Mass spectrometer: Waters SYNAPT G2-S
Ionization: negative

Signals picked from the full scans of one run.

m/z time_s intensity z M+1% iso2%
731.467 672 1.9e3 - - -
679.440 672 1.8e3 - - -
806.516 672 1.7e3 - - -
782.480 672 1.7e3 - - -
847.550 672 1.6e3 - - -
844.552 672 1.3e3 - - -
805.507 672 1.2e3 - - -
634.323 672 1.2e3 - - -
819.415 672 1.2e3 - - -
785.611 672 1.2e3 - - -
777.538 677 3.8e3 1 36 -
839.543 677 3.6e3 - - -
734.520 677 3.1e3 - - -
693.413 677 2.5e3 - - -
715.475 677 2.3e3 - - -
720.528 677 2.3e3 - - -
798.465 677 2.1e3 1 64 -
711.434 677 2.1e3 - - -
605.364 677 1.9e3 - - -
719.365 677 1.9e3 - - -
755.482 677 1.4e3 - - -
674.499 677 1.3e3 - - -
445.253 677 1.3e3 - - -
764.534 680 2.1e3 - - -
836.399 685 5.2e3 1 55 -
453.293 685 4.4e3 1 35 -
825.538 685 3.2e3 - - -
824.523 685 3.0e3 - - -
665.262 685 3.0e3 - - -
742.523 685 2.7e3 - - -
807.502 685 2.4e3 - - -
821.534 685 2.3e3 - - -
820.511 685 2.2e3 - - -
745.614 685 2.1e3 - - -
746.621 685 2.0e3 - - -
700.542 685 2.0e3 - - -
799.404 685 1.6e3 - - -
616.449 685 1.5e3 - - -
831.477 685 1.4e3 1 81 -
768.500 685 1.3e3 - - -
784.547 685 1.2e3 - - -
732.468 685 1.1e3 - - -
810.620 685 9.3e2 - - -
793.486 688 4.0e3 - - -
800.535 688 3.0e3 - - -
479.272 688 2.7e3 - - -
844.476 688 2.4e3 1 57 -
780.498 688 1.9e3 - - -
590.435 688 1.8e3 - - -
796.491 688 1.5e3 - - -
485.319 688 1.3e3 - - -
756.575 688 7.5e2 - - -
743.504 692 5.7e3 - - -
815.528 692 5.6e3 1 70 -
757.522 692 5.4e3 - - -
513.312 692 5.0e3 1 42 -
783.499 692 4.8e3 - - -
767.506 692 4.8e3 1 50 -
479.311 692 4.7e3 - - -
729.492 692 4.6e3 1 54 -
764.502 692 4.6e3 - - -
785.512 692 4.5e3 - - -
758.520 692 4.5e3 - - -
819.496 692 4.1e3 - - -
791.470 692 4.1e3 - - -
754.487 692 4.0e3 1 74 -
728.623 692 4.0e3 1 53 -
499.296 692 3.9e3 - - -
794.485 692 3.8e3 - - -
677.462 692 3.7e3 - - -
829.548 692 3.4e3 - - -
831.557 692 3.4e3 1 46 -
703.477 692 3.2e3 1 46 -
732.575 692 2.8e3 1 35 -
784.604 692 2.6e3 - - -
712.629 692 2.5e3 - - -
727.508 692 2.5e3 - - -
413.227 692 2.4e3 - - -
770.481 692 2.4e3 - - -
789.544 692 2.4e3 - - -
700.514 692 2.3e3 - - -
702.531 692 2.0e3 - - -
665.426 692 1.9e3 - - -
710.651 692 1.9e3 - - -
716.508 692 1.9e3 - - -
655.374 692 1.9e3 - - -
491.474 692 1.9e3 - - -
779.491 692 1.9e3 - - -
661.466 692 1.7e3 - - -
769.480 692 1.7e3 - - -
840.529 692 1.7e3 - - -
604.449 692 1.7e3 - - -
509.280 692 1.7e3 - - -
529.308 692 1.7e3 - - -
365.192 692 1.6e3 - - -
525.273 692 1.6e3 - - -
656.516 692 1.5e3 - - -
515.292 692 1.5e3 - - -
393.186 692 1.5e3 - - -
527.291 692 1.4e3 - - -
263.128 692 1.3e3 - - -
367.209 692 1.2e3 - - -
421.265 692 1.2e3 - - -
498.284 692 9.9e2 - - -
493.286 696 3.9e3 - - -
468.315 696 3.5e3 - - -
481.344 696 3.3e3 - - -
295.225 696 1.3e3 - - -
313.234 708 2.4e3 - - -
844.461 708 1.3e3 - - -
848.510 708 1.2e3 - - -
805.526 708 1.0e3 - - -
766.548 708 5.4e2 - - -
501.312 712 5.3e3 - - -
194.904 712 4.9e3 - - -
794.542 712 4.7e3 1 49 -
843.541 712 1.4e3 - - -
758.512 712 7.1e2 - - -
481.287 719 5.4e3 1 27 -
774.489 719 3.7e3 - - -
439.278 719 3.2e3 - - -
741.491 719 3.1e3 - - -
793.527 719 2.9e3 - - -
804.530 719 2.9e3 - - -
446.323 719 2.4e3 - - -
671.451 719 1.9e3 - - -
483.302 719 1.4e3 - - -
750.488 719 1.4e3 - - -
777.527 719 1.4e3 - - -
295.155 719 1.3e3 - - -
269.043 719 1.2e3 - - -
447.328 719 1.2e3 - - -
353.195 719 1.2e3 - - -
843.557 719 1.1e3 - - -
284.264 719 1.0e3 - - -
656.380 719 9.7e2 - - -
238.910 719 9.5e2 - - -
579.357 719 9.2e2 - - -
809.521 719 8.3e2 - - -
772.566 719 7.8e2 - - -
280.164 719 6.5e2 - - -
165.978 719 5.2e2 - - -
160.935 723 5.2e3 - - -
114.934 723 4.6e3 - - -
118.927 723 3.9e3 - - -
497.317 723 2.2e3 - - -
571.425 723 1.8e3 - - -
100.926 723 1.2e3 - - -
277.145 723 6.8e2 - - -
207.067 723 5.0e2 - - -
499.297 727 4.7e3 - - -
759.524 727 4.8e2 - - -
811.570 727 4.5e2 - - -
495.302 731 5.5e3 1 33 -
848.521 731 3.7e3 1 59 -
483.267 731 3.6e3 - - -
478.286 731 3.1e3 - - -
757.614 731 3.1e3 1 46 -
819.498 731 3.0e3 1 27 -
732.574 731 2.9e3 - - -
353.265 731 2.6e3 - - -
848.398 731 2.1e3 1 57 -
371.275 731 1.5e3 - - -
834.397 731 1.5e3 - - -
800.528 731 1.3e3 - - -
743.509 731 1.2e3 - - -
798.514 731 1.2e3 - - -
581.372 731 1.2e3 - - -
526.282 731 1.1e3 - - -
770.553 731 1.1e3 - - -
830.549 731 1.1e3 - - -
662.318 731 1.1e3 - - -
830.487 731 1.0e3 - - -
724.488 731 1.0e3 - - -
758.484 731 9.4e2 - - -
839.512 731 9.3e2 - - -
452.270 731 9.1e2 - - -
673.362 731 8.1e2 - - -
785.610 731 7.8e2 - - -
846.501 731 7.6e2 - - -
195.905 731 6.7e2 - - -
796.527 731 6.1e2 - - -
637.398 731 5.5e2 - - -
524.268 735 4.5e3 - - -
500.269 735 4.1e3 1 31 -
759.594 735 3.6e3 - - -
734.461 735 3.4e3 1 55 -
757.519 735 1.8e3 - - -
697.391 735 1.7e3 - - -
591.450 735 1.5e3 - - -
788.496 735 1.4e3 - - -
476.270 735 1.3e3 - - -
799.518 735 1.3e3 - - -
819.553 735 1.3e3 - - -
686.315 735 1.2e3 - - -
790.505 735 1.0e3 - - -
820.492 735 1.0e3 - - -
593.465 735 8.9e2 - - -
544.295 735 8.4e2 - - -
714.604 735 6.7e2 - - -
688.586 735 6.1e2 - - -
701.321 739 4.0e3 - - -
759.631 739 8.0e2 - - -
295.261 742 4.6e3 - - -
832.471 742 4.4e2 - - -
627.428 746 3.6e2 - - -
830.573 746 3.4e2 - - -
796.567 750 8.2e2 - - -
701.488 754 4.4e2 - - -
415.336 758 3.3e3 - - -
780.526 758 1.2e3 1 71 -
752.531 758 5.0e2 - - -
708.469 758 5.0e2 - - -
362.200 758 4.7e2 - - -
804.560 758 2.7e2 - - -
371.311 761 3.5e3 - - -
787.489 761 2.1e3 - - -
469.324 761 1.4e3 - - -
812.399 761 1.1e3 - - -
834.409 761 6.5e2 - - -
820.452 761 5.8e2 - - -
749.499 761 5.8e2 - - -
802.538 761 5.1e2 - - -
825.556 761 4.9e2 - - -
844.533 761 3.2e2 - - -
744.611 766 5.9e3 - - -
505.490 766 5.9e3 1 36 -
712.477 766 5.0e3 1 45 14
497.318 766 4.7e3 1 35 -
691.477 766 4.1e3 - - -
754.641 766 3.7e3 1 57 -
773.516 766 3.7e3 1 45 -
118.927 766 3.6e3 - - -
801.546 766 3.2e3 1 39 -
771.630 766 3.1e3 1 47 13
706.496 766 2.9e3 - - -
803.528 766 2.9e3 - - -
788.501 766 2.6e3 - - -
722.489 766 2.5e3 - - -
723.483 766 2.4e3 - - -
696.635 766 2.4e3 - - -
693.454 766 1.8e3 1 31 -
680.607 766 1.7e3 - - -
750.517 766 1.7e3 - - -
826.565 766 1.6e3 1 59 -
159.939 766 1.5e3 - - -
575.457 766 1.5e3 - - -
717.494 766 1.5e3 - - -
815.528 766 1.4e3 1 46 -
100.926 766 1.4e3 - - -
734.487 766 1.4e3 - - -
746.486 766 1.4e3 - - -
831.559 766 1.3e3 1 62 -
842.533 766 1.3e3 - - -
741.492 766 1.2e3 - - -
365.192 766 1.2e3 - - -
716.580 766 9.4e2 - - -
483.266 766 8.8e2 - - -
765.486 766 8.6e2 - - -
818.513 766 8.2e2 - - -
161.934 766 8.0e2 - - -
823.554 766 8.0e2 - - -
195.904 766 7.5e2 - - -
280.164 766 7.4e2 - - -
639.411 766 7.0e2 - - -
752.501 766 6.8e2 - - -
606.414 766 6.7e2 - - -
815.568 766 6.5e2 - - -
726.497 766 6.5e2 - - -
821.508 766 6.0e2 - - -
331.186 766 5.5e2 - - -
674.472 766 4.8e2 - - -
475.282 766 4.6e2 - - -
743.601 766 4.4e2 - - -
772.533 766 4.1e2 - - -
382.228 766 4.1e2 - - -
844.548 766 3.9e2 - - -
317.172 766 3.9e2 - - -
780.500 766 3.7e2 - - -
778.512 766 3.7e2 - - -
341.000 769 1.0e3 - - -
797.556 769 7.8e2 - - -
806.563 769 3.9e2 - - -
213.014 769 3.6e2 - - -
102.932 769 2.7e2 - - -
808.559 772 3.8e3 1 61 -
826.569 772 9.1e2 - - -
101.934 772 8.0e2 - - -
760.505 772 5.6e2 - - -
585.318 772 4.4e2 - - -
822.543 772 4.2e2 - - -
830.435 772 3.9e2 - - -
221.083 777 6.4e2 - - -
830.487 777 5.0e2 - - -
619.410 780 2.0e3 - - -
845.416 780 3.8e2 - - -
383.348 784 1.3e3 - - -
810.566 784 1.3e3 - - -
605.412 784 1.3e3 - - -
816.537 784 6.9e2 - - -
728.618 784 5.2e2 - - -
746.521 784 4.8e2 - - -
843.524 784 3.6e2 - - -
477.458 784 3.5e2 - - -
341.301 788 5.0e3 1 24 -
792.525 788 4.5e2 - - -
842.517 788 4.0e2 - - -
764.535 792 7.5e2 1 65 -
664.611 792 4.3e2 - - -
555.432 792 3.1e2 - - -
782.543 795 5.2e3 1 62 23
766.546 795 7.8e2 1 63 -
800.554 795 6.7e2 - - -
237.033 795 5.4e2 - - -
746.535 795 4.6e2 - - -
606.368 795 2.9e2 - - -
491.473 799 1.6e3 - - -
710.615 799 4.7e2 1 63 -
761.512 803 3.3e3 - - -
351.215 803 3.2e3 - - -
699.481 803 3.1e3 1 41 -
465.297 803 2.8e3 1 24 -
477.296 803 2.7e3 - - -
723.484 803 2.0e3 - - -
463.281 803 1.8e3 - - -
701.495 803 1.8e3 - - -
325.180 803 1.7e3 - - -
771.628 803 1.7e3 - - -
673.469 803 1.5e3 - - -
806.419 803 1.4e3 - - -
725.497 803 1.3e3 1 61 -
425.251 803 1.2e3 - - -
760.468 803 8.2e2 1 74 -
734.486 803 7.8e2 - - -
446.324 803 7.2e2 - - -
114.934 807 5.3e3 - - -
483.264 807 4.0e3 - - -
760.494 807 3.9e3 - - -
478.285 807 3.6e3 1 28 -
321.206 807 3.5e3 - - -
526.282 807 3.2e3 - - -
817.483 807 2.5e3 - - -
818.493 807 2.2e3 - - -
848.531 807 2.0e3 - - -
819.501 807 2.0e3 - - -
784.476 807 1.9e3 1 51 -
718.596 807 1.8e3 - - -
553.303 807 1.8e3 - - -
739.492 807 1.7e3 1 60 -
831.478 807 1.6e3 - - -
100.926 807 1.6e3 - - -
822.509 807 1.6e3 - - -
498.253 807 1.3e3 - - -
419.251 807 1.2e3 - - -
797.635 807 1.1e3 - - -
662.322 807 1.1e3 - - -
759.502 807 1.1e3 - - -
804.556 807 9.9e2 1 46 -
508.331 807 9.4e2 - - -
539.291 807 9.2e2 - - -
339.195 807 7.0e2 - - -
804.498 807 3.9e2 - - -
804.448 807 3.9e2 - - -
846.460 807 3.6e2 - - -
750.485 807 3.3e2 - - -
808.493 811 5.3e3 1 47 -
728.626 811 3.5e3 1 54 -
607.409 811 3.4e3 1 32 -
832.489 811 3.1e3 - - -
831.639 811 2.1e3 - - -
824.540 811 2.1e3 - - -
804.463 811 1.1e3 - - -
303.229 811 9.4e2 - - -
710.651 811 8.3e2 - - -
544.296 811 8.1e2 - - -
712.628 811 8.1e2 - - -
754.638 811 7.2e2 - - -
452.269 811 7.0e2 - - -
732.576 811 6.6e2 - - -
347.182 811 6.4e2 - - -
666.628 811 6.0e2 - - -
825.529 811 5.2e2 - - -
749.492 811 4.6e2 - - -
206.896 814 4.5e3 - - -
342.868 814 4.1e3 1 16 -
296.613 814 3.6e3 2 47 -
410.853 819 3.1e3 1 15 -
546.824 819 2.6e3 1 20 -
478.839 819 2.6e3 - - -
682.795 819 2.0e3 - - -
818.766 819 2.0e3 - - -
750.782 819 1.8e3 - - -
614.809 819 1.8e3 - - -
306.915 819 1.4e3 - - -
238.929 819 1.3e3 - - -
592.863 819 1.3e3 - - -
102.957 819 1.2e3 - - -
442.887 819 1.2e3 - - -
578.858 819 1.2e3 - - -
510.872 819 1.1e3 - - -
